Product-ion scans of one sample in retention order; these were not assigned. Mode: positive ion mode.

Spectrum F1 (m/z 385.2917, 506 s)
#1 107.0879/90
#2 175.0961/65
#3 181.0502/105
#4 184.0690/90
#5 194.1143/94
#6 195.1148/65
#7 219.2125/45
#8 268.2145/64
#9 330.3119/52
#10 339.2152/47
#11 347.3439/69
#12 348.3134/47
#13 350.3329/56
#14 356.2025/47
#15 385.2918/1000

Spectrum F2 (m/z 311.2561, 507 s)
#1 111.0416/32
#2 135.0448/23
#3 137.0658/36
#4 149.0201/43
#5 153.0540/50
#6 163.1520/26
#7 191.1081/27
#8 209.1166/150
#9 223.2039/33
#10 233.9908/48
#11 237.1124/174
#12 255.1224/56
#13 263.2434/23
#14 291.2231/29
#15 291.2643/42
#16 293.1725/32
#17 294.3177/79
#18 295.1991/35
#19 296.3321/45
#20 308.3027/56
#21 309.1549/23
#22 309.2106/44
#23 309.2403/66
#24 309.2780/104
#25 311.2571/1000

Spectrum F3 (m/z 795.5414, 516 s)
#1 184.0737/185
#2 280.2920/87
#3 311.2545/88
#4 360.2820/73
#5 388.2314/56
#6 505.2889/60
#7 508.2420/55
#8 664.8521/77
#9 791.5917/77
#10 792.6517/78
#11 795.5427/1000

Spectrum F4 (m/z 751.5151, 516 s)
#1 123.0449/76
#2 184.0758/344
#3 185.0746/103
#4 294.1915/79
#5 335.2117/74
#6 350.3411/102
#7 351.3620/51
#8 365.3505/74
#9 455.2786/51
#10 462.2848/94
#11 465.3172/61
#12 576.2524/71
#13 738.5527/96
#14 749.6177/103
#15 751.5159/1000

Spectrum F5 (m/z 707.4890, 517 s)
#1 184.0737/787
#2 217.0771/95
#3 293.2401/79
#4 301.1346/96
#5 308.3325/71
#6 311.2553/49
#7 332.3299/97
#8 337.1105/67
#9 343.1849/71
#10 350.3473/166
#11 351.3543/72
#12 357.2490/76
#13 393.3688/60
#14 399.2285/89
#15 413.2159/55
#16 419.3103/65
#17 421.2721/59
#18 443.2931/57
#19 704.5374/69
#20 705.5740/61
#21 707.4929/1000

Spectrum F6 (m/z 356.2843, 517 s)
#1 97.0468/193
#2 99.0607/177
#3 131.0847/120
#4 134.0695/122
#5 147.1154/196
#6 149.1001/160
#7 159.1136/158
#8 183.1048/261
#9 184.1097/196
#10 201.1225/152
#11 213.1539/190
#12 295.1941/188
#13 308.3395/158
#14 309.7765/179
#15 313.2933/391
#16 314.2999/149
#17 315.1572/133
#18 315.7486/163
#19 317.2078/144
#20 329.2001/139
#21 331.3061/405
#22 332.3034/250
#23 338.3410/372
#24 340.3346/125
#25 341.2094/353
#26 354.2582/223
#27 354.3141/163
#28 356.2866/1000

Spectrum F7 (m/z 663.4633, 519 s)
#1 184.0766/191
#2 195.1103/47
#3 237.2141/45
#4 252.1480/64
#5 311.2585/118
#6 312.2601/69
#7 323.2954/67
#8 332.3444/91
#9 333.1696/61
#10 334.1616/41
#11 337.1086/58
#12 338.1082/75
#13 339.1952/63
#14 350.3435/138
#15 352.3551/116
#16 355.2896/43
#17 357.1560/83
#18 371.1844/49
#19 375.2376/98
#20 388.2436/57
#21 389.2461/105
#22 451.2804/43
#23 541.9130/68
#24 660.3647/47
#25 660.4375/95
#26 663.4641/1000

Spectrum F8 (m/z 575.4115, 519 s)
#1 217.0505/66
#2 223.2104/99
#3 228.1110/68
#4 235.2064/49
#5 257.2466/53
#6 279.2235/87
#7 289.2650/45
#8 291.1888/47
#9 293.1762/53
#10 294.2760/92
#11 297.2409/135
#12 301.1417/58
#13 306.3275/68
#14 307.2604/146
#15 311.2570/254
#16 312.2572/70
#17 337.1018/63
#18 341.1868/42
#19 350.3437/47
#20 365.1361/45
#21 419.2941/50
#22 430.3187/65
#23 437.8350/66
#24 499.3343/63
#25 575.4120/1000

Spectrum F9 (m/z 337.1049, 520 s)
#1 109.0996/41
#2 135.0806/41
#3 161.1335/35
#4 206.0137/57
#5 215.1854/35
#6 224.2081/58
#7 237.1155/35
#8 293.1760/36
#9 294.1846/36
#10 303.7469/62
#11 317.2867/42
#12 319.3031/54
#13 320.3309/260
#14 321.2763/74
#15 321.3360/137
#16 322.2762/46
#17 322.3495/69
#18 334.2809/69
#19 334.3148/51
#20 334.3445/86
#21 335.1285/38
#22 335.1766/58
#23 335.2579/69
#24 335.2967/155
#25 335.3476/81
#26 337.1063/1000

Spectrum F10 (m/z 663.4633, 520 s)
#1 184.0726/63
#2 191.1432/37
#3 194.1224/27
#4 275.3028/38
#5 287.6847/39
#6 297.2397/63
#7 311.2497/62
#8 317.2406/27
#9 332.3307/69
#10 334.3468/89
#11 335.3483/47
#12 337.0979/45
#13 350.3365/85
#14 352.3549/49
#15 353.2493/45
#16 355.2631/52
#17 375.2409/48
#18 376.3655/31
#19 388.2451/178
#20 388.2997/29
#21 389.2527/55
#22 513.1973/44
#23 549.4068/41
#24 620.4275/31
#25 647.9297/38
#26 660.4119/46
#27 661.4211/29
#28 663.4641/1000

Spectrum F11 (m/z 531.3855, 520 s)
#1 174.1082/70
#2 175.1340/82
#3 184.0714/96
#4 195.1481/75
#5 245.1985/108
#6 249.1144/58
#7 273.1955/50
#8 279.2347/45
#9 295.1500/45
#10 297.2426/46
#11 305.2114/94
#12 307.2470/57
#13 309.2735/109
#14 311.2542/393
#15 312.2683/110
#16 332.3359/62
#17 335.2220/70
#18 341.1848/58
#19 349.3637/46
#20 388.2451/57
#21 405.3809/67
#22 409.2139/80
#23 528.4177/91
#24 529.3152/51
#25 531.3846/1000

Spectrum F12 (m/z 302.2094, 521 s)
#1 93.0681/64
#2 101.9203/54
#3 109.1012/93
#4 121.1013/87
#5 131.0867/49
#6 133.1004/89
#7 145.1065/38
#8 147.1167/76
#9 149.1275/47
#10 155.0810/42
#11 161.1286/41
#12 175.1465/67
#13 190.0827/81
#14 201.1237/40
#15 219.1403/47
#16 227.1904/50
#17 245.1561/50
#18 245.1846/49
#19 259.1999/90
#20 261.1806/44
#21 267.2088/41
#22 268.7037/55
#23 269.7708/63
#24 277.2150/51
#25 281.6985/56
#26 285.2231/50
#27 302.2094/1000

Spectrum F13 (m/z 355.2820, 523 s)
#1 95.0917/11
#2 96.0872/11
#3 109.1021/15
#4 113.0775/10
#5 183.1111/10
#6 184.0770/24
#7 194.1716/11
#8 239.2037/14
#9 243.2904/11
#10 292.3045/11
#11 295.2806/16
#12 296.2826/18
#13 307.1989/11
#14 313.2886/14
#15 315.2214/9
#16 318.3262/13
#17 327.3602/12
#18 330.1512/12
#19 331.3023/35
#20 332.3026/26
#21 334.3469/153
#22 335.2588/13
#23 335.3499/258
#24 336.3579/45
#25 337.3533/10
#26 352.3630/18
#27 353.3599/26
#28 355.2836/1000

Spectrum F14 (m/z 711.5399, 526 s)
#1 163.0196/76
#2 184.0733/1000
#3 185.0810/98
#4 334.3454/167
#5 337.1056/59
#6 351.1865/62
#7 352.3586/101
#8 355.2878/62
#9 369.2372/50
#10 396.3733/49
#11 421.2268/48
#12 423.2502/48
#13 423.2847/48
#14 424.3166/73
#15 425.1855/82
#16 425.2170/73
#17 496.3613/72
#18 520.7164/72
#19 564.0470/73
#20 589.3534/86
#21 708.4088/87
#22 709.4630/58
#23 711.5458/439

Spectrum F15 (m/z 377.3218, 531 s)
#1 109.1034/68
#2 133.0936/58
#3 149.1366/102
#4 189.1012/53
#5 195.1233/319
#6 205.0901/77
#7 238.1805/84
#8 243.2160/80
#9 332.3351/55
#10 341.3161/106
#11 343.3337/95
#12 356.2050/100
#13 358.3506/204
#14 359.2984/96
#15 359.3498/158
#16 360.3627/1000
#17 361.2119/68
#18 361.2888/62
#19 361.3619/219
#20 362.3188/91
#21 362.3676/111
#22 363.7592/88
#23 375.2155/64
#24 375.2508/96
#25 375.2946/61
#26 375.3240/99
#27 377.3180/171

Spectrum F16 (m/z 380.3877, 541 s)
#1 109.1024/28
#2 149.1350/22
#3 175.1200/29
#4 209.1398/23
#5 273.2213/22
#6 321.3170/116
#7 322.3141/48
#8 343.3352/42
#9 344.3392/31
#10 345.3523/38
#11 351.3493/27
#12 357.2049/21
#13 358.2896/24
#14 360.3628/1000
#15 361.3669/321
#16 362.3707/80
#17 363.3018/33
#18 363.3741/23
#19 364.3637/36
#20 378.3397/59
#21 380.3849/141

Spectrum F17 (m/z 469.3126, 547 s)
#1 183.0694/59
#2 221.0926/43
#3 232.1710/49
#4 233.0807/46
#5 235.2086/83
#6 237.2213/224
#7 249.2186/72
#8 251.2299/81
#9 259.1724/60
#10 259.2005/190
#11 329.2501/45
#12 338.1887/59
#13 350.2569/52
#14 448.3760/40
#15 467.3591/46
#16 469.3132/1000

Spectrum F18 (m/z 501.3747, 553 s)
#1 95.0859/52
#2 107.0861/33
#3 121.9507/53
#4 179.0710/37
#5 195.1769/51
#6 232.1358/81
#7 236.1302/58
#8 241.0632/38
#9 249.1779/42
#10 251.2382/1000
#11 252.2398/165
#12 253.2396/37
#13 267.2331/39
#14 268.2312/49
#15 279.1859/53
#16 279.2437/60
#17 289.2090/41
#18 348.1953/59
#19 380.3296/55
#20 381.2366/35
#21 398.3206/84
#22 425.3171/34
#23 434.3095/51
#24 481.4111/51
#25 498.3820/35
#26 499.3364/78
#27 501.3789/536

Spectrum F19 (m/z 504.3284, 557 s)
#1 125.1034/34
#2 148.0842/43
#3 153.0945/43
#4 159.0959/33
#5 163.1110/57
#6 177.1616/56
#7 181.1288/31
#8 181.1583/46
#9 184.0759/31
#10 187.1090/61
#11 236.1265/39
#12 237.2266/52
#13 243.1190/28
#14 250.2460/33
#15 251.2383/1000
#16 252.2040/38
#17 252.2404/275
#18 253.2437/66
#19 253.2746/40
#20 277.2173/38
#21 329.1938/46
#22 418.2102/44
#23 419.3421/28
#24 487.3180/30
#25 502.3112/68
#26 502.3689/37
#27 504.3260/385

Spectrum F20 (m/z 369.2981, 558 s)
#1 137.1345/33
#2 184.0799/33
#3 203.0865/43
#4 233.1733/55
#5 287.2768/61
#6 308.2796/33
#7 327.2249/41
#8 331.3334/33
#9 333.2672/39
#10 348.3626/354
#11 349.3242/34
#12 349.3672/475
#13 350.3786/134
#14 351.3135/43
#15 366.3391/65
#16 367.2757/45
#17 369.2974/1000

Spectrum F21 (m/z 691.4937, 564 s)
#1 104.1057/127
#2 168.0913/81
#3 184.0757/148
#4 303.0484/53
#5 305.2982/81
#6 317.3159/116
#7 333.1737/128
#8 336.3604/81
#9 337.1080/161
#10 361.2951/57
#11 361.3643/117
#12 362.3768/847
#13 363.1645/53
#14 363.3826/299
#15 375.2401/76
#16 378.3656/90
#17 380.3890/365
#18 381.3915/115
#19 533.3984/76
#20 549.5028/75
#21 689.4319/158
#22 691.4974/1000

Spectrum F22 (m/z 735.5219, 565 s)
#1 105.0696/63
#2 124.9985/67
#3 150.1121/74
#4 184.0743/154
#5 185.0802/54
#6 207.2117/74
#7 311.2981/63
#8 323.2562/52
#9 333.1734/60
#10 337.1034/59
#11 348.3683/84
#12 362.3840/104
#13 363.3864/84
#14 364.0891/73
#15 365.1375/60
#16 381.3920/60
#17 383.2135/58
#18 418.2921/51
#19 419.3014/59
#20 430.2368/74
#21 430.2959/51
#22 466.2932/54
#23 552.9932/85
#24 595.4921/60
#25 732.5553/140
#26 733.5481/146
#27 733.6215/51
#28 735.5241/1000

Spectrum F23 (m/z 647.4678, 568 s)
#1 121.1049/69
#2 135.1149/70
#3 266.2408/49
#4 317.3179/63
#5 318.3320/52
#6 333.1664/112
#7 337.1044/188
#8 338.1077/44
#9 362.3777/125
#10 363.3829/43
#11 372.3892/88
#12 627.4796/85
#13 628.4182/55
#14 639.4308/49
#15 644.4951/105
#16 644.5769/53
#17 645.5074/48
#18 647.4688/1000

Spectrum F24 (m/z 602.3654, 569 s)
#1 121.0627/184
#2 157.1007/142
#3 184.0752/303
#4 221.9938/145
#5 228.1408/390
#6 246.1545/252
#7 269.2384/184
#8 273.1111/190
#9 273.2171/174
#10 274.1449/161
#11 294.1653/190
#12 301.1349/177
#13 322.3542/177
#14 337.1004/587
#15 338.1132/171
#16 339.2513/268
#17 353.2678/152
#18 357.2672/152
#19 360.2358/184
#20 362.3852/226
#21 365.1503/268
#22 451.2511/158
#23 542.3415/181
#24 544.3901/197
#25 566.4869/187
#26 598.4844/155
#27 600.3912/213
#28 602.3623/1000

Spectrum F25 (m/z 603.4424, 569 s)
#1 144.0703/69
#2 157.1227/61
#3 228.1349/51
#4 247.1431/51
#5 254.1495/69
#6 256.1351/53
#7 274.1447/46
#8 289.2507/52
#9 307.2126/79
#10 317.3182/50
#11 325.2730/60
#12 334.1815/75
#13 337.1035/86
#14 339.2455/156
#15 346.2387/96
#16 353.2648/94
#17 370.1956/64
#18 374.7613/72
#19 380.3828/55
#20 395.2695/47
#21 482.3168/92
#22 483.3590/47
#23 486.2760/51
#24 507.7248/70
#25 599.4733/72
#26 601.4903/58
#27 603.4410/1000

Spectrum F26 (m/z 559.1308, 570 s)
#1 150.8782/122
#2 163.1391/114
#3 184.0747/214
#4 205.1299/240
#5 224.0727/76
#6 226.0458/88
#7 232.1334/108
#8 299.1581/122
#9 305.2650/86
#10 306.3170/96
#11 307.2838/116
#12 308.2558/158
#13 309.2789/76
#14 310.3088/114
#15 311.2613/92
#16 337.1073/164
#17 358.0722/76
#18 373.1019/98
#19 374.1071/228
#20 503.3413/76
#21 534.7982/118
#22 541.3906/134
#23 557.3349/124
#24 557.4515/116
#25 559.1299/1000

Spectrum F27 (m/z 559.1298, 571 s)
#1 172.0415/76
#2 223.0646/111
#3 223.9921/52
#4 224.0680/55
#5 226.0538/104
#6 237.2251/77
#7 287.2332/76
#8 297.2262/91
#9 301.0670/111
#10 302.0551/48
#11 311.2480/50
#12 325.2747/88
#13 333.2580/48
#14 337.1020/61
#15 357.0789/68
#16 373.1102/44
#17 551.8809/68
#18 556.4623/46
#19 557.3921/81
#20 557.4875/76
#21 559.1334/1000

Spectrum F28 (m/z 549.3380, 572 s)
#1 161.0401/83
#2 168.0446/68
#3 179.0742/87
#4 184.0762/146
#5 223.0573/147
#6 225.0819/140
#7 258.1492/119
#8 265.0629/79
#9 281.0591/71
#10 287.2307/92
#11 297.2369/74
#12 299.0679/86
#13 301.1429/87
#14 314.2839/90
#15 318.7314/102
#16 329.2468/70
#17 336.2135/86
#18 355.0713/146
#19 362.3771/83
#20 371.1042/298
#21 378.2187/74
#22 415.3199/86
#23 489.3164/77
#24 546.3738/135
#25 546.4341/115
#26 547.3700/96
#27 547.4257/103
#28 549.3376/1000

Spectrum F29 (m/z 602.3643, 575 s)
#1 139.1181/58
#2 144.0838/48
#3 155.1071/71
#4 157.1213/93
#5 219.1423/87
#6 228.1367/156
#7 230.1608/61
#8 246.1485/123
#9 247.1345/83
#10 247.1525/57
#11 256.1304/92
#12 274.1441/149
#13 292.1538/102
#14 302.1885/61
#15 337.1065/95
#16 338.1088/71
#17 367.3589/73
#18 370.2032/79
#19 430.2167/125
#20 431.2410/85
#21 434.2172/64
#22 460.3525/50
#23 482.3233/110
#24 542.3450/70
#25 599.3905/57
#26 599.4731/69
#27 600.3405/57
#28 602.3642/1000

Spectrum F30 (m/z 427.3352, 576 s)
#1 112.0503/53
#2 139.0757/56
#3 149.0589/71
#4 149.9728/72
#5 184.0785/57
#6 207.1338/77
#7 222.1097/133
#8 241.1601/89
#9 318.1673/82
#10 386.2859/78
#11 392.3892/52
#12 408.3891/66
#13 425.2661/48
#14 425.3066/67
#15 427.3391/1000

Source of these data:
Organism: Tunicata
Mass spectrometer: Bruker Maxis qTOF
Preparation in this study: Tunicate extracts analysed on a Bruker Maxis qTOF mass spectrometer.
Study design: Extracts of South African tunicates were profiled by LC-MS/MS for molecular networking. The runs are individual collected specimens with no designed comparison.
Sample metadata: material: tunicate extract; method: Bruker Maxis qTOF; setting: South Africa marine collection
Study: South African Tunicate Collection
